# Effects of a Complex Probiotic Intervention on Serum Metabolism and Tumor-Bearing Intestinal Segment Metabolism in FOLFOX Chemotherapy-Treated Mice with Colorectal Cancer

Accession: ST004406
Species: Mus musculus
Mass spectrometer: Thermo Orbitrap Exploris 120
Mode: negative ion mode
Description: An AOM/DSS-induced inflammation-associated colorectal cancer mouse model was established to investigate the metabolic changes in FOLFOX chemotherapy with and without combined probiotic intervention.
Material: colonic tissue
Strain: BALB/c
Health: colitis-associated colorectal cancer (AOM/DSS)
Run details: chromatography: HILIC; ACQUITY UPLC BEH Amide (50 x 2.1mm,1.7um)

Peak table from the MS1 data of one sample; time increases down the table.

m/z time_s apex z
434.008 245 1.9e5 -
437.030 245 1.7e5 -
312.006 245 1.5e5 -
242.936 245 1.4e5 -
243.985 245 1.4e5 -
188.962 245 1.0e5 -
359.053 245 9.4e4 -
510.059 245 8.2e4 -
78.959 245 1.0e6 -
168.990 245 7.6e5 -
505.071 245 6.9e5 -
689.105 245 6.8e5 -
497.065 245 6.1e5 -
258.985 245 4.8e5 -
445.035 245 4.4e5 -
432.982 245 3.7e5 -
513.038 245 3.5e5 -
313.991 245 3.0e5 -
527.055 245 2.8e5 -
240.975 245 2.7e5 -
274.056 245 2.7e5 -
285.000 245 2.6e5 -
287.016 245 2.4e5 -
680.120 245 1.9e5 -
300.011 245 1.7e5 -
290.098 245 1.7e5 -
500.039 245 1.6e5 -
579.067 245 1.5e5 -
241.011 245 1.4e5 -
436.050 245 1.4e5 -
268.915 245 1.3e5 -
535.019 245 1.2e5 -
461.009 245 1.0e5 -
200.980 245 9.8e4 -
516.013 245 9.6e4 -
261.001 246 1.2e6 1
317.098 246 6.9e5 -
341.003 246 1.2e5 -
234.001 246 1.1e5 -
518.068 246 1.1e5 -
174.992 246 8.5e4 -
322.043 247 6.5e5 1
253.009 247 5.4e5 -
343.018 247 2.5e5 -
428.058 247 1.9e5 -
365.000 247 1.6e5 -
290.954 247 1.5e5 -
248.983 247 1.2e5 -
268.973 247 1.2e5 -
268.982 247 1.1e5 -
383.034 247 1.0e5 -
271.957 247 9.6e4 -
255.983 247 3.0e5 -
274.990 247 2.5e5 -
356.993 247 1.7e5 -
282.983 247 1.4e5 -
335.011 247 1.4e5 -
252.996 247 9.4e4 -
566.121 248 2.6e5 1
216.134 248 1.4e5 -
334.124 248 9.3e4 -
401.024 248 8.6e4 -
263.988 249 2.9e5 -
565.046 249 9.5e4 -
216.957 249 9.3e4 -
319.006 249 8.8e4 -
279.962 249 8.7e4 -
289.067 249 1.1e6 -
229.011 249 1.0e6 1
284.017 249 1.0e6 -
138.980 249 8.4e5 -
271.056 249 7.1e5 -
323.027 249 3.9e5 1
228.975 249 2.6e5 -
311.014 249 1.8e5 -
329.029 249 1.8e5 -
302.027 249 1.7e5 -
298.069 249 1.3e5 -
291.082 249 1.0e5 -
220.983 249 9.8e4 -
285.996 250 1.1e6 1
365.998 250 6.5e5 -
359.063 251 8.7e5 1
282.974 251 7.4e5 -
375.037 251 2.8e5 -
457.042 251 2.2e5 -
157.014 251 2.0e5 -
441.067 251 1.9e5 -
272.088 251 1.7e5 -
435.047 251 1.7e5 -
449.059 251 1.3e5 -
422.059 251 1.2e5 -
509.094 251 1.2e5 -
356.170 251 8.2e4 -
330.995 252 5.9e5 -
445.052 252 3.5e5 -
382.051 252 8.5e4 -
376.042 252 4.0e5 -
398.025 252 1.4e5 -
328.991 252 8.7e4 -
369.020 253 2.7e5 -
235.008 253 2.3e5 -
281.978 253 2.0e5 -
384.994 253 8.7e4 -
451.024 253 8.6e4 -
466.998 253 8.2e4 -
217.002 254 1.0e6 1
300.048 254 7.1e5 1
143.991 254 3.5e5 -
204.014 254 1.9e5 -
170.990 254 1.4e5 -
131.998 254 1.2e5 -
247.989 254 1.2e5 -
243.027 254 1.0e5 -
199.001 254 9.9e4 -
273.156 254 8.9e4 -
154.036 254 8.8e4 -
146.965 254 1.1e6 -
209.975 254 5.7e5 -
254.014 254 4.5e5 1
132.994 254 4.5e5 -
313.930 254 2.0e5 -
170.978 254 1.2e5 -
350.987 254 1.1e5 -
196.985 254 1.0e5 -
278.000 254 9.8e4 -
302.146 254 8.3e4 -
235.953 255 8.6e5 -
261.072 255 3.6e5 -
211.996 255 1.6e5 -
211.970 255 1.2e5 -
192.961 255 1.1e5 -
315.022 255 8.9e4 -
192.972 255 8.7e4 -
329.999 256 1.4e5 -
275.087 257 1.0e6 1
117.019 257 4.2e5 -
297.069 257 1.6e5 -
236.952 257 1.2e5 -
247.056 257 8.4e4 -
101.980 257 3.8e5 -
110.969 257 2.5e5 -
196.975 257 1.8e5 -
360.047 257 8.6e4 -
426.020 258 3.7e5 1
338.065 258 3.1e5 -
274.140 258 1.4e5 -
232.952 259 5.4e5 -
244.969 259 3.9e5 -
310.929 259 3.0e5 -
322.043 259 2.5e5 1
214.941 259 2.4e5 -
254.899 259 2.0e5 -
274.933 259 1.7e5 -
176.956 259 1.6e5 -
258.959 259 1.3e5 -
310.956 259 1.2e5 -
307.993 259 1.1e5 -
239.952 259 8.9e4 -
200.965 260 4.7e5 -
205.034 260 1.1e5 -
173.965 260 6.4e5 -
289.032 260 3.1e5 -
202.119 260 1.2e5 -
154.062 261 2.2e5 -
273.882 261 1.0e5 -
408.972 261 8.2e4 -
362.049 262 5.7e5 1
340.930 262 3.3e5 1
289.114 262 2.5e5 -
384.031 262 1.1e5 -
262.952 262 8.0e5 -
172.957 262 3.5e5 -
640.138 263 1.4e5 -
311.975 263 9.0e4 -
196.903 263 8.6e4 -
154.947 264 2.5e5 -
380.934 264 1.0e5 -
314.975 265 8.3e5 -
341.024 265 2.9e5 -
343.999 265 1.6e5 -
370.998 265 1.5e5 -
388.964 266 4.5e5 -
356.999 266 4.3e5 -
378.980 266 3.1e5 -
281.014 266 2.9e5 -
349.016 266 1.8e5 -
519.050 266 1.2e5 -
394.955 266 1.1e5 -
336.999 266 1.0e5 -
425.079 267 3.7e5 1
364.968 267 3.0e5 -
282.957 267 2.0e5 -
476.957 267 1.2e5 -
328.904 268 9.6e4 -
582.116 268 1.9e5 -
208.946 268 1.8e5 -
136.964 270 3.8e5 -
224.988 270 2.3e5 -
219.977 270 1.5e5 -
304.017 270 1.3e5 -
251.988 270 1.3e5 -
222.014 270 5.1e5 -
341.972 270 2.2e5 -
271.938 270 1.7e5 1
387.116 270 1.5e5 -
217.988 270 1.4e5 -
318.986 270 1.0e5 -
400.040 270 9.2e4 -
371.947 270 8.6e4 -
438.945 270 8.6e4 -
306.961 271 6.0e5 -
275.943 271 3.0e5 -
400.988 271 2.7e5 -
303.012 271 2.6e5 -
281.030 271 2.4e5 -
297.954 271 1.8e5 -
422.971 271 1.1e5 -
520.949 271 1.1e5 -
319.978 271 1.1e5 -
282.023 271 9.1e4 -
258.985 271 9.0e4 -
298.000 271 8.7e4 -
634.897 271 8.3e4 -
536.921 271 8.2e4 -
259.970 272 9.1e5 -
477.907 272 2.1e5 -
373.921 272 2.0e5 -
395.903 272 1.8e5 -
493.880 272 1.6e5 -
416.963 272 1.5e5 -
498.967 272 1.4e5 -
161.008 272 1.4e5 -
283.974 272 1.0e5 -
357.934 272 8.9e4 -
237.988 272 1.2e6 -
357.946 272 6.4e5 -
379.929 272 2.7e5 -
596.942 272 1.1e5 -
335.965 272 1.1e5 -
377.920 272 1.0e5 -
618.925 272 9.3e4 -
515.861 272 8.4e4 -
455.925 273 2.5e5 -
694.918 273 1.0e5 -
553.900 273 8.5e4 -
471.897 274 1.2e5 -
330.095 274 1.0e5 -
305.067 274 3.1e5 2
709.119 274 2.4e5 1
633.125 274 1.6e5 -
358.963 274 1.6e5 -
575.883 274 1.1e5 -
731.101 274 9.9e4 -
286.980 274 8.5e4 -
96.960 275 1.2e6 -
323.076 276 1.5e5 -
90.992 276 1.5e5 -
541.012 276 1.2e5 -
209.029 277 3.6e5 -
89.991 277 3.3e5 -
519.030 277 1.9e5 -
421.053 277 1.6e5 -
392.071 277 1.3e5 -
638.989 277 9.2e4 -
362.037 278 1.9e5 -
415.967 278 1.5e5 -
443.035 278 9.4e4 -
517.944 278 8.5e4 -
280.034 278 1.2e6 1
111.008 278 1.1e6 1
168.042 278 1.0e6 1
561.076 278 2.3e5 -
165.040 278 2.2e5 -
463.100 278 1.6e5 -
659.053 278 1.2e5 -
245.053 278 1.1e5 -
425.144 278 1.0e5 -
583.059 278 1.0e5 -
681.035 278 9.6e4 -
757.029 278 9.0e4 -
475.988 279 7.5e5 1
378.011 279 5.9e5 1
399.993 279 4.4e5 -
595.947 279 3.3e5 -
184.985 279 2.4e5 -
513.944 279 1.6e5 -
519.953 279 1.6e5 -
617.928 279 1.3e5 -
545.103 279 9.4e4 -
633.902 279 9.2e4 -
671.941 279 9.0e4 -
497.971 280 4.4e5 -
159.965 280 3.4e5 -
573.964 280 2.7e5 -
693.923 280 1.6e5 -
611.920 280 1.3e5 -
481.997 280 1.3e5 -
217.015 280 8.3e4 -
292.922 280 8.4e5 -
158.925 280 2.4e5 -
715.904 280 1.3e5 -
535.926 280 1.1e5 -
296.893 280 9.9e4 -
252.942 280 9.1e4 -
194.937 281 5.5e5 -
630.816 281 8.6e4 -
98.955 281 8.5e4 -
171.910 282 1.2e5 -
312.941 282 9.8e4 -
258.926 282 8.4e4 -
330.879 282 3.8e5 -
338.987 282 3.4e5 -
434.865 282 3.4e5 -
428.856 282 2.3e5 -
414.845 282 9.4e4 -
98.973 282 8.5e4 -
412.882 283 6.0e5 -
314.893 283 1.5e5 -
534.803 283 1.3e5 -
492.793 283 9.8e4 -
510.859 283 9.3e4 -
314.904 284 1.2e6 -
334.878 284 5.3e5 -
532.842 284 2.2e5 -
412.868 284 1.5e5 -
512.821 284 1.3e5 -
272.926 284 8.3e4 -
216.928 285 1.2e6 -
232.901 285 3.9e5 -
174.937 285 2.2e5 -
454.837 285 2.2e5 -
548.814 285 1.8e5 -
178.959 285 1.4e5 -
88.984 285 1.2e5 -
476.820 285 1.1e5 -
336.886 285 5.4e5 -
314.879 285 5.2e5 -
198.917 285 5.0e5 -
450.838 285 2.5e5 -
356.860 285 2.5e5 -
280.908 285 1.6e5 -
374.843 285 1.5e5 -
276.938 285 1.3e5 -
178.884 285 1.2e5 -
372.834 285 1.1e5 -
255.911 285 8.5e4 -
668.770 285 8.3e4 -
236.902 286 9.7e5 -
178.972 286 8.1e5 -
274.871 286 4.3e5 -
197.894 286 1.9e5 -
456.846 286 1.9e5 -
291.082 286 1.7e5 -
347.919 286 1.2e5 -
318.875 286 1.1e5 -
394.845 286 1.1e5 -
296.869 286 9.8e4 -
348.915 287 5.2e5 -
472.820 287 1.7e5 -
238.980 287 1.2e5 -
570.795 287 1.2e5 -
288.887 287 1.0e5 -
292.913 287 9.8e4 -
554.822 287 9.3e4 -
343.993 287 4.7e5 -
156.936 287 3.0e5 -
191.010 287 2.2e5 -
191.030 287 1.9e5 -
148.043 287 8.6e4 -
337.039 287 8.4e4 -
352.860 288 3.7e5 -
298.918 288 1.0e5 -
352.848 289 1.7e5 -
489.017 289 1.4e5 -
358.868 289 1.2e5 -
586.993 289 9.1e4 -
413.021 289 8.2e4 -
293.062 290 2.3e5 -
391.039 290 1.9e5 -
173.104 291 7.6e5 -
467.034 291 1.4e5 -
349.915 291 9.0e4 -
309.036 291 8.3e4 -
255.106 291 1.8e5 -
271.080 291 1.6e5 -
510.998 291 8.3e4 -
238.910 292 1.4e5 -
265.056 292 1.2e5 -
145.098 293 3.1e5 -
323.145 294 1.1e5 -
360.951 294 1.0e5 -
149.009 295 1.1e5 -
289.948 296 7.5e5 1
290.945 296 4.3e5 -
295.994 296 1.1e5 -
118.998 296 5.2e5 -
385.005 297 2.0e5 -
450.947 298 3.2e5 -
378.962 298 1.3e5 -
